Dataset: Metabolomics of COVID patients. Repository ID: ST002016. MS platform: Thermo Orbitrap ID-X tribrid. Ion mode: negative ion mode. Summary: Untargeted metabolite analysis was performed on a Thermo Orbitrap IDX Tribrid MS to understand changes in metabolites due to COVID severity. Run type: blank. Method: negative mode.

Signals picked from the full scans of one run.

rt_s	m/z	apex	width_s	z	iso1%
664	146.9201	2.3e5	3	-	-
664	570.8346	4.7e4	41	-	-
664	520.8209	1.6e4	40	-	-
664	376.8857	1.4e4	19	-	-
664	140.9926	1.4e4	12	-	-
664	289.0039	1.3e4	13	-	-
664	373.8965	2.5e4	47	-	-
664	408.8637	2.3e4	40	-	-
664	230.8642	2.0e4	55	-	-
664	319.0114	1.6e4	7	-	-
664	114.9873	1.5e4	5	-	-
665	582.8683	1.8e4	55	-	-
665	321.0102	1.6e4	5	-	-
665	544.8360	2.5e4	40	-	-
665	458.2061	2.4e4	45	-	-
665	306.9115	2.3e4	55	-	-
665	393.8852	1.7e4	31	-	-
665	349.2670	1.6e4	9	-	-
665	421.0017	1.5e4	15	-	-
666	433.3228	2.2e4	11	-	-
666	419.3076	2.1e4	11	-	-
666	306.9943	1.6e4	4	-	-
666	398.9976	1.4e4	9	-	-
666	212.9933	1.8e4	17	-	-
666	355.3139	1.3e4	11	-	-
666	146.9201	2.2e5	11	-	-
666	102.9298	1.9e5	199	-	-
666	102.9356	4.3e4	106	-	-
666	342.9920	1.8e4	3	-	-
666	382.9863	1.6e4	30	-	-
666	201.0723	1.5e4	13	-	-
666	427.0111	1.4e4	10	-	-
667	396.8682	3.0e4	71	-	-
667	174.9563	2.9e4	8	-	-
667	358.9135	1.5e4	16	-	-
667	173.0780	1.4e4	5	-	-
667	372.9824	1.3e4	23	-	-
667	200.8544	4.7e4	73	-	-
667	378.2678	2.6e4	12	-	-
667	263.0055	1.7e4	19	-	-
667	217.1032	1.5e4	29	-	-
668	98.9371	3.3e5	221	-	-
668	142.9258	4.0e4	76	-	-
668	304.9029	2.5e4	6	-	-
668	398.8777	2.3e4	87	-	-
668	311.0057	2.1e4	29	-	-
668	365.0159	1.9e4	4	-	-
668	325.8990	1.5e4	18	-	-
668	551.0211	1.5e4	4	-	-
668	351.0370	1.5e4	11	-	-
668	174.9564	2.2e4	7	-	-
668	180.8956	1.7e4	30	-	-
668	340.9766	1.3e4	6	-	-
669	114.9468	3.1e4	104	-	-
669	262.9118	2.3e4	68	-	-
669	533.0307	1.5e4	7	-	-
669	377.2645	1.3e5	16	-	-
669	352.9763	1.5e4	6	-	-
669	490.9840	1.4e4	7	-	-
669	128.9469	1.7e5	172	-	-
669	132.9205	1.4e5	218	-	-
669	612.8220	2.1e4	31	-	-
669	159.0039	1.5e4	6	-	-
670	499.3533	1.9e4	11	-	-
670	285.0101	1.4e4	14	-	-
670	260.9902	1.3e4	5	-	-
671	271.1126	1.6e4	15	-	-
671	528.8588	1.5e4	14	-	-
671	336.9851	1.5e4	22	-	-
671	453.2610	1.7e5	15	1	21
671	460.8725	2.2e4	48	-	-
671	452.8347	2.2e4	38	-	-
671	346.9859	2.0e4	56	-	-
671	143.0682	1.5e4	5	-	-
671	397.0214	1.4e4	6	-	-
672	502.8484	6.7e4	45	-	-
672	410.9980	1.4e4	6	-	-
672	249.1440	3.3e4	17	-	-
672	407.2565	1.7e4	11	-	-
672	481.0188	1.5e4	14	-	-
672	464.8541	1.5e4	17	-	-
672	374.9983	1.4e4	6	-	-
673	434.8623	6.3e4	43	-	-
673	112.9854	2.4e4	6	-	-
673	392.8609	2.3e4	86	-	-
673	132.9455	3.0e4	74	-	-
673	455.2570	2.1e4	23	-	-
673	522.9897	1.7e4	5	-	-
673	244.9989	1.5e4	3	-	-
673	288.9850	1.4e4	8	-	-
674	174.9566	2.1e4	8	-	-
674	255.0002	1.7e4	11	-	-
674	356.9901	1.5e4	6	-	-
674	236.9937	1.4e4	7	-	-
674	376.9769	1.4e4	4	-	-
675	97.9293	1.6e5	235	-	-
675	390.8515	1.7e4	29	-	-
675	150.9311	1.4e4	14	-	-
675	101.9220	9.9e4	188	-	-
675	301.0041	1.5e4	29	-	-
